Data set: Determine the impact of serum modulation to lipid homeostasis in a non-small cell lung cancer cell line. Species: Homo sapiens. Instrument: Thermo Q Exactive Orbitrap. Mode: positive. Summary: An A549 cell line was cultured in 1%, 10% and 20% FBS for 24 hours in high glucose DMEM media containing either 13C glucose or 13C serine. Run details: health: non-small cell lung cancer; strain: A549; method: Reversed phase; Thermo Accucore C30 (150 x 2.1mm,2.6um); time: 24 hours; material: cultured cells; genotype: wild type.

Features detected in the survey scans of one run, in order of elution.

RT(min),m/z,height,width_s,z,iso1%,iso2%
17.91,809.604,1.0e6,7,1,40,-
17.91,704.557,7.6e5,22,-,-,-
17.91,620.564,5.8e5,7,1,40,-
17.91,812.556,2.8e5,6,-,-,-
17.91,445.119,2.2e5,373,-,-,-
17.91,623.309,2.1e5,49,-,-,-
17.91,814.560,2.0e5,5,-,-,-
17.91,851.615,1.2e5,4,-,-,-
17.92,849.610,2.5e5,10,-,-,-
17.92,805.653,1.5e5,6,-,-,-
17.93,820.602,1.8e5,3,-,-,-
17.93,343.294,1.5e5,4,-,-,-
17.94,820.583,1.1e6,8,1,60,-
17.94,823.593,6.2e5,7,-,-,-
17.94,802.602,1.9e5,15,-,-,-
17.94,336.310,1.3e5,9,-,-,-
17.95,783.558,9.6e5,10,-,-,-
17.95,798.590,6.4e5,9,-,-,-
17.95,739.615,4.8e5,8,1,35,-
17.95,859.590,3.9e5,10,1,45,47
17.95,738.503,3.4e5,11,1,53,-
17.95,707.566,2.2e5,10,-,-,-
17.95,685.434,1.2e5,2,-,-,-
17.97,762.527,9.0e5,9,1,49,-
17.97,736.528,6.8e5,11,1,43,-
17.97,765.537,5.3e5,8,-,-,-
17.97,788.543,3.9e5,3,-,-,-
17.97,267.171,1.7e5,19,-,-,-
17.97,477.477,1.6e5,7,-,-,-
17.97,348.201,1.5e5,5,-,-,-
17.97,725.617,1.3e5,5,-,-,-
17.97,871.630,1.3e5,4,-,-,-
17.98,815.552,4.7e5,7,1,41,-
17.98,796.564,2.5e5,11,-,-,-
17.98,857.583,2.3e5,24,-,-,-
17.98,818.565,2.3e5,6,-,-,-
17.98,694.555,9.6e5,9,-,-,-
17.98,636.495,4.3e5,9,1,46,-
17.98,741.622,2.5e5,7,-,-,-
17.98,604.528,2.2e5,8,-,-,-
